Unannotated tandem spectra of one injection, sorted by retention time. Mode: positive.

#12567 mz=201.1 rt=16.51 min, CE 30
58.4 63
60.5 77
60.9 67
62.9 72
65.3 79
65.4 80
66.0 69
68.1 100
74.1 75
84.4 74
85.8 73
88.3 67
119.5 83
141.5 90
162.2 70
163.5 75
171.6 79
183.7 72
190.5 77

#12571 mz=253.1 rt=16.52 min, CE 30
65.5 33
65.5 25
65.5 23
71.0 29
79.8 24
82.8 22
83.2 22
84.5 21
101.5 26
107.5 20
125.5 23
142.6 21
149.9 23
150.4 26
156.3 25
160.4 21
160.8 24
161.0 22
190.0 24
195.0 22
222.7 100
240.6 23

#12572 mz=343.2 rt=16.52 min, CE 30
52.5 46
55.8 46
62.8 49
66.6 48
68.0 51
68.1 54
68.1 47
80.6 50
83.0 56
98.6 44
102.3 45
109.6 44
127.5 50
129.4 46
179.4 54
221.0 45
222.5 49
224.2 42
224.8 100
224.8 84
261.1 49

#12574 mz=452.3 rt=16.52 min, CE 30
50.3 29
52.6 38
53.1 35
53.3 29
60.4 30
63.2 28
65.3 32
65.7 28
68.0 37
70.9 35
77.2 36
102.2 33
122.2 30
146.1 34
181.5 30
194.0 32
204.0 35
206.3 36
224.3 100
228.8 32
230.6 37
349.5 30
408.9 37

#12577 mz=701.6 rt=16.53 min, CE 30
62.9 30
63.0 33
64.5 31
65.4 29
65.5 36
68.2 28
71.0 30
80.6 29
88.5 40
88.5 32
93.0 32
114.6 31
126.3 29
131.8 28
138.4 29
174.6 32
209.7 28
217.3 29
222.6 67
222.6 100
257.3 35
313.3 33
461.0 31
469.0 36

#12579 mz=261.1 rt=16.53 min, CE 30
53.6 43
54.5 39
58.2 46
62.8 67
65.1 51
65.3 47
65.3 72
65.4 46
68.0 58
70.9 52
88.7 42
91.1 49
92.0 45
97.2 46
100.8 41
102.1 47
107.1 45
121.6 47
143.7 52
207.1 47
224.2 95
224.2 100
231.5 47
236.9 45
259.1 50

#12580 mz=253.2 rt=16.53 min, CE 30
56.3 77
62.8 74
62.8 70
62.8 66
63.1 66
63.4 65
65.3 93
65.3 67
65.4 71
68.0 100
68.3 68
77.1 99
77.1 71
80.6 68
84.3 66
85.9 79
94.3 73
97.1 65
98.4 62
108.1 63
131.0 68
164.1 66
198.1 71
209.8 66
234.3 81
240.2 63
248.0 71
249.1 67

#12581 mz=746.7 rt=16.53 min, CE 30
52.5 52
56.5 50
56.5 46
57.2 56
63.3 56
63.4 52
65.9 46
68.5 53
80.3 52
92.1 57
132.1 52
149.8 46
159.0 49
161.0 50
198.0 62
200.5 50
260.7 50
282.1 55
288.8 55
301.5 97
301.5 100
324.6 49
540.1 52

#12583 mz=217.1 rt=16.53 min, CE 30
56.1 67
62.9 69
64.3 76
65.0 71
65.2 79
65.5 74
71.1 87
74.2 100
81.0 68
86.4 84
102.6 80
131.4 68
150.6 79
163.1 75
167.5 68
190.3 67

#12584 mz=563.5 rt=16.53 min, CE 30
56.3 30
58.8 28
63.3 30
65.4 44
65.9 29
67.1 30
68.0 31
68.1 45
68.1 36
68.1 35
70.1 30
70.9 38
77.2 32
84.9 31
97.2 30
110.6 29
117.2 30
121.6 29
136.0 33
190.6 33
202.6 39
224.6 100
225.5 31
305.7 32
308.2 32

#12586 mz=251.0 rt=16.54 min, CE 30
52.2 25
56.3 25
56.4 24
59.7 24
62.8 28
62.8 24
63.6 24
65.3 33
65.3 30
68.0 27
68.0 30
73.9 29
77.0 29
77.1 29
86.0 27
101.8 25
102.1 25
119.3 32
125.5 34
148.3 30
180.6 31
215.7 29
223.6 100

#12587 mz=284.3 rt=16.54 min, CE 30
50.3 67
55.0 69
60.9 78
61.0 98
63.4 72
63.5 72
65.9 72
66.0 96
75.7 72
80.5 69
106.6 71
219.2 80
223.5 73
223.6 100
223.6 88
226.3 76
254.8 88
265.9 85

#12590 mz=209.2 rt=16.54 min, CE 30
57.2 79
70.9 100
74.2 85
79.2 75
86.6 80
90.5 82
108.7 95
165.7 75
176.7 82

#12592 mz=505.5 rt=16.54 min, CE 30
54.0 57
55.4 57
62.7 54
62.8 58
65.3 62
65.3 54
68.1 54
70.9 55
88.3 59
89.4 54
101.3 59
101.9 50
135.1 63
146.7 54
153.5 52
194.4 55
201.4 56
225.4 100
225.4 74
226.7 54
259.9 56
265.5 62

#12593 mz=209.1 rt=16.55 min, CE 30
51.8 72
58.7 68
58.7 75
59.0 71
68.7 83
68.7 75
71.5 77
71.6 86
71.6 75
74.7 69
84.1 78
92.1 70
92.7 73
150.3 81
161.1 100
178.3 83
202.4 76

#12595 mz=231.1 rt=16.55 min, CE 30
53.4 80
58.3 77
62.8 89
65.5 76
80.6 76
84.5 92
100.6 93
113.2 94
120.3 84
132.1 86
146.4 82
167.5 82
180.9 83
191.4 81
210.1 74
225.6 100

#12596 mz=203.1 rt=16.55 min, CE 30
57.7 61
65.3 67
65.4 70
68.1 80
68.1 84
80.7 100
80.7 67
84.4 73
94.5 68
94.9 72
97.3 78
102.1 64
124.7 76
126.7 73
158.1 68
169.8 70
173.7 79

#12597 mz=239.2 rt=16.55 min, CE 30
50.8 30
50.9 32
51.0 31
60.3 31
62.7 33
63.4 35
64.9 31
65.3 35
65.3 45
67.8 40
70.7 38
73.8 32
73.9 40
77.1 39
80.7 41
85.5 37
87.5 37
115.3 32
121.8 38
146.1 32
224.7 100

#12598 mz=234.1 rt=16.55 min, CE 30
56.2 47
59.9 45
62.8 50
62.8 47
68.0 55
71.0 57
72.3 46
73.0 52
74.0 49
77.4 48
77.5 51
96.4 51
118.0 49
140.0 54
149.5 52
189.2 53
204.5 45
224.9 73
224.9 100
227.3 53

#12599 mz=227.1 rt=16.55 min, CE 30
55.3 41
58.7 37
60.9 48
63.4 51
65.8 46
66.0 44
68.7 42
71.5 46
78.0 44
84.1 54
87.1 46
91.3 42
97.5 39
99.9 52
101.6 37
113.7 42
161.6 40
191.3 43
224.9 100

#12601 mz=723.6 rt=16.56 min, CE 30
51.1 19
51.8 21
53.7 21
58.9 23
60.1 20
62.9 25
62.9 23
65.4 24
68.2 22
68.2 27
74.1 24
92.8 19
222.9 100
287.9 23
301.5 30
317.5 21
528.1 21
538.0 21
547.0 21
613.4 23

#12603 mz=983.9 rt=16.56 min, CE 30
68.1 57
72.7 45
74.0 49
77.2 45
77.3 50
81.8 46
107.2 48
124.8 53
189.7 44
225.2 100
225.2 93
291.7 50
400.4 48
456.4 54
492.9 48
503.4 53
750.1 46

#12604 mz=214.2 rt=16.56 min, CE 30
53.8 72
60.4 68
65.3 65
72.1 72
74.0 78
74.0 68
77.2 76
103.1 85
111.0 71
125.9 75
136.1 100
137.7 83

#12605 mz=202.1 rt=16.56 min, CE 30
65.2 86
68.4 95
68.4 78
68.6 84
77.9 75
77.9 100
93.5 88
196.1 78

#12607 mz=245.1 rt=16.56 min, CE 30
55.4 28
55.7 31
56.3 30
60.3 28
66.8 30
70.4 37
74.2 33
98.3 30
107.7 31
108.0 26
119.7 26
158.0 30
212.8 26
223.8 100
235.2 34

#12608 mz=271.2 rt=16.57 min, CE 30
55.8 32
60.6 29
62.8 39
62.8 42
64.5 35
68.1 40
71.0 33
73.9 35
77.4 36
83.6 38
86.3 35
119.1 39
128.9 35
198.0 35
211.0 39
219.3 34
225.2 100
246.2 38

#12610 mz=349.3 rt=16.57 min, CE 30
63.3 46
99.9 41
117.1 49
124.8 47
129.6 46
130.0 47
150.1 44
178.8 49
193.7 56
198.1 45
224.4 100
232.3 52

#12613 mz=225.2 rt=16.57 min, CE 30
62.0 73
63.0 100
63.8 97
68.3 77
72.5 89
76.4 96
78.5 89
80.3 84
82.2 100
107.5 86
112.7 96
147.4 88
154.9 84

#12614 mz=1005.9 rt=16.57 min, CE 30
71.0 26
80.8 20
85.8 17
88.6 21
120.9 17
126.3 20
128.1 21
153.1 17
205.1 19
221.9 100
301.5 39
340.6 18
511.7 18
567.3 18
570.3 23
604.2 17

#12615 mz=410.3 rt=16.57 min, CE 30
52.8 27
62.0 24
62.3 25
62.8 31
62.9 32
65.4 32
65.4 24
65.4 37
97.2 32
97.9 28
140.1 33
162.1 25
199.4 31
210.0 34
214.1 28
264.2 35
284.5 38
301.5 100

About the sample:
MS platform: Thermo Q Exactive HF-X Orbitrap
This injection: method: reversed phase C30, polarity switching; run type: pooled QC; sample source: Plasma VLDL Fraction; material: Blood (plasma); sec fraction: QC Pool
Dataset: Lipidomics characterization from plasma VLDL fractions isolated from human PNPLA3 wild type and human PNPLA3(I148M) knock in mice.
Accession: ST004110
